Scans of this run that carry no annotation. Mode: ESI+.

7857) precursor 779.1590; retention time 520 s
mz = { 72.075,102.049,102.060,104.057,229.122,260.101,602.358,682.371,682.639,726.620 };
h = { 39,39,56,100,39,70,39,39,49,77 };

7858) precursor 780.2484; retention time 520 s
mz = { 70.065,72.084,84.042,84.089,86.091,102.052,129.104,187.153,260.104,584.323 };
h = { 80,80,40,60,40,60,100,60,60,60 };

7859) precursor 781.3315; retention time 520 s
mz = { 72.081,104.057,129.109,149.080,260.099,261.109,602.365,635.369,682.896,781.333 };
h = { 67,67,67,100,100,67,67,67,100,100 };

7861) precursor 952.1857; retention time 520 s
mz = { 949.334,949.438,949.468,949.520,949.567,949.628,949.684,949.775,950.529,952.189 };
h = { 3,4,2,9,10,3,3,2,2,100 };

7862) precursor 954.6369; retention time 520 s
mz = { 951.638,951.777,951.859,951.981,952.016,952.120,952.215,952.306,952.514,954.628 };
h = { 3,3,4,10,3,3,3,6,5,100 };

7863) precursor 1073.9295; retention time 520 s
mz = { 954.749,954.832,954.853,954.966,955.079,1070.574,1070.647,1070.730,1070.831,1070.951 };
h = { 27,14,100,27,14,21,21,34,14,14 };

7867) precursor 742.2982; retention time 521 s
mz = { 175.123,184.077,206.055,263.145,613.159,725.246,739.984,742.302 };
h = { 7,7,7,7,7,7,7,100 };

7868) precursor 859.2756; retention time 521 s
mz = { 72.076,72.084,84.045,260.115,635.720,682.632,820.204,857.005,857.770,859.269 };
h = { 11,8,8,11,6,8,8,13,8,100 };

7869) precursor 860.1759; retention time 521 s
mz = { 72.084,86.094,86.103,104.050,129.100,149.075,260.108,820.309,857.301,860.175 };
h = { 14,21,21,14,14,21,29,21,21,100 };

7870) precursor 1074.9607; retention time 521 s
mz = { 70.064,260.101,373.188,859.759,859.776,859.969,1071.447,1072.473,1072.846,1074.964 };
h = { 2,2,2,4,2,4,4,5,4,100 };

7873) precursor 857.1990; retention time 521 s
mz = { 72.077,102.052,260.106,373.204,678.375,817.071,817.312,817.444,854.792,855.569 };
h = { 38,29,32,23,42,100,63,82,23,52 };

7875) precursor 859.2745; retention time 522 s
mz = { 72.080,229.113,260.108,678.723,819.837,819.945,820.062,820.183,856.806,857.765 };
h = { 41,41,54,41,41,100,41,41,41,68 };

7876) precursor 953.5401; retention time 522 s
mz = { 84.081,149.083,204.077,260.108,859.461,859.486,859.564,950.220,950.324,953.532 };
h = { 14,14,14,28,21,28,21,21,21,100 };

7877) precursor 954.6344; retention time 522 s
mz = { 373.188,859.470,859.770,950.701,951.763,951.880,951.975,952.118,953.085,954.644 };
h = { 3,3,3,3,3,8,6,3,5,100 };

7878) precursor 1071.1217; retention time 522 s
mz = { 954.769,954.874,954.961,955.073,1067.811,1067.847,1067.958,1067.985,1068.109,1068.251 };
h = { 22,22,37,37,29,22,22,60,100,59 };

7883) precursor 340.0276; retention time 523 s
mz = { 86.091,185.081,262.944,262.958,322.009,322.029 };
h = { 50,50,100,100,50,50 };

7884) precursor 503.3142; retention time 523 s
mz = { 100.073,104.102,104.110,169.100,228.178,346.015,354.063,375.194,375.227,503.310 };
h = { 9,9,9,9,9,9,9,9,19,100 };

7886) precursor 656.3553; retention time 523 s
mz = { 70.064,70.068,129.096,175.106,184.075,242.156,473.311,558.211,647.340,647.855 };
h = { 16,32,16,16,16,16,32,32,100,32 };

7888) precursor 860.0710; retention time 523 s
mz = { 72.082,84.047,104.052,149.070,187.140,260.104,790.472,820.063,857.972,860.080 };
h = { 9,6,9,6,6,12,9,9,9,100 };

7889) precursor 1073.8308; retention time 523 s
mz = { 859.672,859.763,859.858,859.883,859.977,860.076,1070.555,1070.739,1070.858,1073.845 };
h = { 5,5,5,5,11,5,5,5,5,100 };

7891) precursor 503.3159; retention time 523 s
mz = { 100.077,375.224,444.246 };
h = { 100,100,100 };

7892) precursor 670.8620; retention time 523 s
mz = { 184.069,583.321,661.843,661.883 };
h = { 50,50,100,100 };

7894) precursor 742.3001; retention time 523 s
mz = { 263.147,725.272,739.999,742.290 };
h = { 10,5,5,100 };

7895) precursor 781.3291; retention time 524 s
mz = { 55.055,72.078,84.043,86.099,101.069,102.050,104.053,229.132,260.092,781.336 };
h = { 13,13,13,26,13,13,13,13,13,100 };

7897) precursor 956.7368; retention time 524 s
mz = { 184.063,781.698,857.556,857.675,857.770,858.655,859.030,933.776,934.081,934.231 };
h = { 50,50,50,100,100,50,50,50,50,100 };

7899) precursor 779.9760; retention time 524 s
mz = { 56.049,70.064,72.080,84.042,86.098,104.052,129.103,201.117,260.103,726.839 };
h = { 31,77,46,31,46,61,100,61,61,46 };

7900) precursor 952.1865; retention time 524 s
mz = { 260.101,779.519,817.690,832.613,933.930,949.424,949.454,949.541,949.666,952.197 };
h = { 3,3,3,3,3,5,3,5,4,100 };

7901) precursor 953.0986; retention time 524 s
mz = { 86.092,187.143,373.174,374.198,903.520,933.793,949.653,949.775,949.879,949.991 };
h = { 50,100,100,100,100,100,100,100,100,100 };

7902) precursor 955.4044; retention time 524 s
mz = { 149.078,260.115,951.989,952.188,952.219,952.739,952.865,952.973,953.290,955.409 };
h = { 3,3,3,4,4,4,15,4,6,100 };

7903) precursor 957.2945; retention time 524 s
mz = { 184.075,367.121,850.349,954.953,955.083,955.178,955.287,955.404,955.630,957.299 };
h = { 5,2,2,10,7,10,5,5,5,100 };

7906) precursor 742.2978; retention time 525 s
mz = { 86.091,136.056,263.122,263.142,367.118,367.148,389.118,725.290,736.856,742.302 };
h = { 3,3,3,8,3,3,3,5,5,100 };

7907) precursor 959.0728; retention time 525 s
mz = { 184.084,565.255,726.945,825.775,909.931,913.274,923.413,953.494,955.826,959.061 };
h = { 60,21,21,21,21,21,21,21,21,100 };

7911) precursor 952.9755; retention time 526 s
mz = { 726.725,904.005,949.640,949.679,949.791,949.843,949.926,950.073,950.229,952.973 };
h = { 2,2,2,3,3,2,2,2,3,100 };

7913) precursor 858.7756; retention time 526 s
mz = { 72.082,102.053,104.057,260.090,260.106,520.250,636.034,686.138,818.940,858.778 };
h = { 5,5,4,4,9,4,5,5,9,100 };

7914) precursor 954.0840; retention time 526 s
mz = { 367.140,858.769,858.794,858.876,859.074,935.936,951.186,951.325,951.477,954.079 };
h = { 1,2,1,2,1,2,1,1,1,100 };

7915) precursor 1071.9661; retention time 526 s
mz = { 184.084,953.962,954.057,954.075,954.092,954.188,954.305,954.413,954.513,1071.961 };
h = { 6,6,11,8,6,6,6,6,6,100 };

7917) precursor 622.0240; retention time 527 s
mz = { 70.065,72.083,136.066,167.094,184.075,195.088,226.242,229.111,326.130,622.022 };
h = { 10,10,10,10,14,14,10,10,10,100 };

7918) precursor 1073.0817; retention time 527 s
mz = { 104.099,184.065,1069.608,1069.700,1069.806,1069.842,1069.966,1070.104,1071.337,1073.090 };
h = { 1,1,2,2,2,2,2,2,2,100 };

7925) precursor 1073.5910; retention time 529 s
mz = { 184.078,1069.873,1069.947,1069.993,1070.020,1070.121,1070.209,1070.250,1070.360,1073.581 };
h = { 1,1,1,1,1,1,1,1,1,100 };

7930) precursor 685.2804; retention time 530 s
mz = { 70.065,221.083,246.123,263.140,429.085,564.253,598.253,607.306,641.272,685.277 };
h = { 4,4,4,25,4,5,5,21,24,100 };

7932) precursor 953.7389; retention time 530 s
mz = { 704.726,731.449,780.888,854.878,935.953,950.766,950.857,950.991,951.100,951.217 };
h = { 11,11,11,11,11,11,17,32,100,27 };

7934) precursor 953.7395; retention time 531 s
mz = { 950.978,951.004,951.104,951.195,951.234,953.736 };
h = { 10,9,9,3,2,100 };

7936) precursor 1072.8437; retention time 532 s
mz = { 184.071,1067.637,1069.507,1069.594,1069.714,1069.852,1069.966,1069.999,1070.026,1072.837 };
h = { 2,2,2,4,3,4,2,4,2,100 };

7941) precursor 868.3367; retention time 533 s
mz = { 104.050,184.071,525.875,641.298,685.267,685.348,819.065,858.774,859.458,868.330 };
h = { 7,7,7,14,44,14,7,7,7,100 };

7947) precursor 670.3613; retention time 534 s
mz = { 72.081,583.297,583.324,638.837,639.345,647.833,661.377,661.861,661.893,670.366 };
h = { 5,9,13,7,7,7,100,41,11,38 };

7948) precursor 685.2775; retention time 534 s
mz = { 221.120,221.135,246.112,263.145,355.052,564.273,598.240,607.285,641.297,685.274 };
h = { 1,1,2,24,1,2,5,17,19,100 };

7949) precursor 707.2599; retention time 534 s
mz = { 74.057,84.041,104.100,184.075,206.051,285.132,629.284,629.301,685.314,707.257 };
h = { 14,14,14,14,14,52,26,26,26,100 };

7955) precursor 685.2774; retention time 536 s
mz = { 246.114,263.145,430.096,510.219,564.267,598.261,607.310,641.291,683.117,685.285 };
h = { 2,23,1,1,1,4,14,20,1,100 };

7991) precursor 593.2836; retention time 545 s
mz = { 70.062,84.048,104.110,146.985,184.073,206.061,276.074,276.111,465.159,465.177 };
h = { 50,50,79,50,79,50,50,50,100,50 };

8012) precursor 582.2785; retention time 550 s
mz = { 104.106,136.059,184.071,206.053,206.069,250.094,263.149,264.089,298.096,399.150 };
h = { 4,4,100,4,4,38,4,10,30,35 };

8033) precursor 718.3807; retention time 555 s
mz = { 70.061,86.092,104.054,129.099,136.071,149.073,184.069,184.078,206.059,718.384 };
h = { 13,8,8,8,8,8,13,8,21,100 };

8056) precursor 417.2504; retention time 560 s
mz = { 70.065,84.078,85.076,104.105,111.038,112.113,129.058,184.082,206.053,343.177 };
h = { 64,64,64,64,64,100,64,100,100,100 };

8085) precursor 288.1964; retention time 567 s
mz = { 72.077,86.094,108.038,109.107,110.067,116.072,124.933,168.961,199.111,270.191 };
h = { 79,50,50,50,50,50,50,100,79,79 };

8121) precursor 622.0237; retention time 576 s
mz = { 70.066,71.072,86.089,195.085,201.111,206.049,540.015,620.103,620.134,622.019 };
h = { 3,1,1,1,1,1,2,2,1,100 };

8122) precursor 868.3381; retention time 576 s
mz = { 175.108,184.067,184.084,206.055,685.267,685.296,685.314,831.977,832.200,850.775 };
h = { 25,50,25,25,100,100,75,25,25,25 };

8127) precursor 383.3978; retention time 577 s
mz = { 46.065,182.080,366.158 };
h = { 100,25,25 };

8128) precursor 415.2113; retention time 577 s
mz = { 85.076,103.014,112.115,119.082,129.138,135.081,136.060,184.081,203.049,248.072 };
h = { 33,33,33,100,67,33,33,33,33,67 };

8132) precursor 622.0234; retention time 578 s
mz = { 72.081,104.105,136.061,195.079,206.057,262.043,455.989,493.779,539.992,620.114 };
h = { 50,50,50,50,100,50,50,50,100,100 };

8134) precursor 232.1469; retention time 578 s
mz = { 46.065,57.070,72.085,132.078,133.046,133.086,146.069,160.074,160.092,161.082 };
h = { 2,2,5,5,5,11,7,14,5,100 };

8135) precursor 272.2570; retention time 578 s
mz = { 57.067,60.082,83.063,86.095,87.043,96.082,100.075,168.016,184.071,254.247 };
h = { 33,33,33,67,33,33,33,67,100,67 };

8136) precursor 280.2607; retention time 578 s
mz = { 70.068,72.076,85.076,101.052,101.063,118.095,149.023,150.027,202.043,216.124 };
h = { 10,10,10,10,10,10,100,41,20,41 };

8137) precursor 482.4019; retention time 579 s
mz = { 89.054,89.062,133.081,283.168,284.027 };
h = { 100,50,100,100,50 };

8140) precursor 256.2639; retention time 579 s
mz = { 45.034,70.065,74.063,89.062,256.267 };
h = { 100,33,33,33,67 };

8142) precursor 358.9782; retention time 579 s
mz = { 86.092,175.121,184.077,185.075,322.882 };
h = { 11,22,100,60,11 };

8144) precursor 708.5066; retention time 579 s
mz = { 607.358,607.390,607.417,663.431,663.464,663.489,708.506 };
h = { 50,50,50,100,50,50,100 };

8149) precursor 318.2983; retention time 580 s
mz = { 61.026,68.051,95.058,122.070,154.057,190.092,220.108,238.114,270.261,270.279 };
h = { 100,100,100,100,100,100,100,100,100,100 };

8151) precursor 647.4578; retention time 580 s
mz = { 611.709 };
h = { 100 };

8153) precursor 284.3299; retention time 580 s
mz = { 110.072,134.057 };
h = { 100,100 };

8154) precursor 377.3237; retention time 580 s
mz = { 377.172 };
h = { 100 };

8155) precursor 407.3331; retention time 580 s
mz = { 86.096,328.863 };
h = { 100,100 };

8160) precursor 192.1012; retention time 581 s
mz = { 56.048,58.995,86.989,88.041,100.016,100.022,101.002,105.004,107.057 };
h = { 33,100,67,67,33,67,33,33,33 };

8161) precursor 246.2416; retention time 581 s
mz = { 45.032,57.068,70.062,88.071,228.227,246.240 };
h = { 33,67,33,67,33,100 };

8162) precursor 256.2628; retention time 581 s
mz = { 45.032 };
h = { 100 };

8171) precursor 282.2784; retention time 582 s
mz = { 83.084,95.085 };
h = { 100,100 };

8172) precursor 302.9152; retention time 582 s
mz = { 98.089,103.122,112.114 };
h = { 50,100,50 };

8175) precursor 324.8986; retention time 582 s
mz = { 97.029,146.980,280.898 };
h = { 100,100,100 };

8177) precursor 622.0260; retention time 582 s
mz = { 540.005,585.923,620.099,622.032 };
h = { 2,1,1,100 };

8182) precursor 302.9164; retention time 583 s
mz = { 72.077,86.091,103.120,112.116,158.080 };
h = { 100,100,100,100,100 };

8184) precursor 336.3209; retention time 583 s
mz = { 81.070,89.060,133.086 };
h = { 100,100,100 };

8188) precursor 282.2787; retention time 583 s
mz = { 43.056,59.052,67.051,69.069,71.084,86.062,87.045,93.067,116.072,120.005 };
h = { 50,100,50,50,50,50,50,50,50,50 };

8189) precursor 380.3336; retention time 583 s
mz = { 45.032,89.059,133.076,195.114 };
h = { 25,100,25,25 };

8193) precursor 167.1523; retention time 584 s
mz = { 53.038,85.002,98.099,110.087 };
h = { 50,100,50,50 };

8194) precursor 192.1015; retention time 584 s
mz = { 42.034,58.992,58.998,86.092,86.990,88.033,100.022,105.003,146.023,150.094 };
h = { 50,75,25,25,50,25,100,50,50,100 };

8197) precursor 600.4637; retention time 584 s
mz = { 89.058,371.222,415.224,415.250,582.201,582.242,582.276,582.293 };
h = { 50,50,50,50,50,50,100,50 };

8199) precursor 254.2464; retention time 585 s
mz = { 105.069 };
h = { 100 };

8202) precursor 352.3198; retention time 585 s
mz = { 74.097 };
h = { 100 };

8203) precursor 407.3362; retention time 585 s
mz = { 407.185 };
h = { 100 };

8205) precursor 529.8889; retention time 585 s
mz = { 206.057 };
h = { 100 };

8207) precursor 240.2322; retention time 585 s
mz = { 59.050,223.097,224.003,225.838,227.983 };
h = { 100,100,100,100,100 };

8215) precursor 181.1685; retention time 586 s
mz = { 59.988,77.036,93.074,95.050,96.064,98.975,105.073,124.099,136.076,181.169 };
h = { 12,12,12,12,12,100,12,12,12,25 };

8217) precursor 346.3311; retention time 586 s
mz = { 98.982,146.977,298.317,329.080 };
h = { 100,33,33,33 };

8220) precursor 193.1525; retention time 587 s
mz = { 46.060,58.993,59.050,108.083,117.064,119.060,122.084,150.082,151.094,160.094 };
h = { 52,52,100,52,52,52,52,52,52,52 };

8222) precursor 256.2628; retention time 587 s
mz = { 43.052,45.034,57.066,67.053,67.057,69.070,88.074,95.083,102.090,256.260 };
h = { 26,100,26,50,26,50,50,50,76,76 };

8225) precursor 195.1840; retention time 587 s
mz = { 45.035,89.056,95.084,96.066,108.054,109.072,123.096,135.045,136.045,152.127 };
h = { 100,13,13,13,24,13,13,13,13,24 };

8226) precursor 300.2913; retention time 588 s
mz = { 45.031,46.069,81.065,89.054,104.067,178.950 };
h = { 100,100,100,100,100,100 };

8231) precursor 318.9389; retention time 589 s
mz = { 85.098,88.072,93.067,108.044,116.063,128.956,129.018,139.006,157.049,164.921 };
h = { 57,57,57,57,57,57,57,100,100,57 };

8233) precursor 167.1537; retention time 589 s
mz = { 41.042,81.048,84.997,88.036,92.052,96.065,109.069,110.085,122.067,167.156 };
h = { 25,50,25,25,25,25,25,75,25,100 };

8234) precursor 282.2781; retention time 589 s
mz = { 55.055,59.046,69.067,72.081,73.033,100.067,107.086,109.100,135.112 };
h = { 100,100,100,100,100,100,100,100,100 };

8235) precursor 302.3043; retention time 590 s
mz = { 43.018,284.280,302.301 };
h = { 50,50,100 };

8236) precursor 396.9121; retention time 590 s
mz = { 59.060 };
h = { 100 };

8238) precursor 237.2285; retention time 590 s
mz = { 46.064,59.050,62.978,72.085,77.038,81.069,107.076,107.088,111.099,237.232 };
h = { 66,100,34,34,34,34,34,34,34,34 };

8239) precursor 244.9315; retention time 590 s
mz = { 55.056,57.067,87.044,97.029,166.992,171.090,203.100 };
h = { 21,21,100,21,21,21,21 };

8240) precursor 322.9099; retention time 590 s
mz = { 69.069,93.063,304.891 };
h = { 52,52,100 };

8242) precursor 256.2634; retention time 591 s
mz = { 43.055,45.035,55.058,57.073,67.053,85.102,88.075,89.062,102.089,256.267 };
h = { 42,42,27,42,27,42,54,54,42,100 };

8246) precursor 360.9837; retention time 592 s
mz = { 59.992,88.028,110.073,116.054,129.010,229.083,282.874,324.879 };
h = { 25,25,25,100,25,25,25,25 };

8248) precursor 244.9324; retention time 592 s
mz = { 46.062,55.052,62.988,67.053,81.067,82.035,87.044,88.981,95.079,189.055 };
h = { 33,33,33,33,33,33,100,33,33,67 };

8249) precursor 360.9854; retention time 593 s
mz = { 72.075,88.017,111.013,116.054,129.024,244.921,270.097 };
h = { 33,67,33,100,33,67,33 };

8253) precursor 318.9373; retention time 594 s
mz = { 43.015,45.035,70.064,88.020,88.078,89.060,95.088,115.045,119.077,157.047 };
h = { 57,57,57,57,57,57,100,57,57,100 };

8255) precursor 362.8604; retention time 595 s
mz = { 45.031,88.021,89.055,100.078,116.050,116.059,118.046,162.903,164.932,251.048 };
h = { 57,100,57,57,100,100,57,57,57,100 };

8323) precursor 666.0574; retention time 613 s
mz = { 133.078,501.020,611.740,648.674,666.057 };
h = { 7,7,7,7,100 };

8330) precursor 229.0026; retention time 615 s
mz = { 46.067,67.051,81.068,81.077,83.089,95.081,96.083,99.003,105.073,127.949 };
h = { 33,67,100,67,67,67,67,67,67,67 };

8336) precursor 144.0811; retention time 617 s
mz = { 41.038,42.029,43.020,45.032,53.036,70.065,77.041,115.060,128.056,144.083 };
h = { 5,5,13,5,5,5,8,13,8,100 };

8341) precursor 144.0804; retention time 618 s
mz = { 51.022,54.029,55.053,72.085,77.036,79.053,103.055,115.051,128.052,144.083 };
h = { 17,17,17,17,34,17,34,34,34,100 };

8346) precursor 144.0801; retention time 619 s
mz = { 43.019,77.036,84.085,91.049,101.038,103.056,127.053,128.046,142.068,144.077 };
h = { 14,14,14,14,14,22,14,14,14,100 };

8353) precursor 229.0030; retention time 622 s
mz = { 46.064,55.056,67.053,68.057,69.071,81.072,83.086,95.088,99.011,127.952 };
h = { 50,50,50,50,79,79,79,100,100,79 };

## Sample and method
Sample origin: Homo sapiens
MS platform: ABI Sciex 6600 TripleTOF
This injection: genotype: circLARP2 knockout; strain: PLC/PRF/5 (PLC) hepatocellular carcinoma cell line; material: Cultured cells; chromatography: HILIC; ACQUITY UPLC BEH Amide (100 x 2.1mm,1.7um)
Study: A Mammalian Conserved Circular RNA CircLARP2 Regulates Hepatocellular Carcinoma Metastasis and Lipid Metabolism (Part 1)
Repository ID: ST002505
